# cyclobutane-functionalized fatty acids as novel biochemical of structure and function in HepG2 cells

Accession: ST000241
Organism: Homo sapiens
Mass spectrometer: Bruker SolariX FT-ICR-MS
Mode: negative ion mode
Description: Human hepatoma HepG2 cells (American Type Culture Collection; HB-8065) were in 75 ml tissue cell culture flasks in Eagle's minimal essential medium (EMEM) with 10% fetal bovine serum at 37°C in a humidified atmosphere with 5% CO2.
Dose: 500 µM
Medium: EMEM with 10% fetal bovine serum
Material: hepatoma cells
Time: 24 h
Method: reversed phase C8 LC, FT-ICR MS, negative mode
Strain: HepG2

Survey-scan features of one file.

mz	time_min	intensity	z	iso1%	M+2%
370.257	26.01	6.1e4	-	-	-
752.362	26.03	1.1e5	-	-	-
395.279	26.03	1.1e5	-	-	-
747.576	26.03	9.9e4	-	-	-
774.529	26.03	9.6e4	-	-	-
666.527	26.04	1.3e5	-	-	-
740.543	26.04	1.1e5	-	-	-
747.523	26.04	1.0e5	-	-	-
250.797	26.04	1.0e5	-	-	-
774.492	26.07	1.0e5	-	-	-
808.491	26.09	1.3e5	-	-	-
988.665	26.10	7.7e4	-	-	-
981.099	26.12	1.2e5	-	-	-
786.529	26.12	7.9e4	-	-	-
700.487	26.12	7.4e4	-	-	-
715.535	26.13	7.7e4	-	-	-
739.495	26.14	1.2e5	-	-	-
818.550	26.14	9.6e4	-	-	-
1052.657	26.14	8.9e4	-	-	-
806.556	26.16	1.0e5	-	-	-
726.501	26.17	9.9e4	-	-	-
383.767	26.19	1.1e5	-	-	-
511.736	26.22	9.5e4	-	-	-
748.535	26.22	9.0e4	-	-	-
714.508	26.25	1.2e5	-	-	-
748.570	26.25	1.1e5	-	-	-
511.401	26.26	1.0e5	-	-	-
622.567	26.26	7.7e4	-	-	-
255.525	26.28	1.1e5	-	-	-
1280.779	26.29	1.1e5	-	-	-
740.542	26.32	1.1e5	-	-	-
856.630	26.32	9.5e4	-	-	-
230.525	26.38	7.2e4	-	-	-
1337.008	26.41	9.8e4	-	-	-
836.525	26.43	1.0e5	-	-	-
717.483	26.44	9.3e4	-	-	-
981.100	26.46	1.0e5	-	-	-
221.853	26.46	6.3e4	-	-	-
774.529	26.47	1.2e5	-	-	-
747.523	26.47	1.0e5	-	-	-
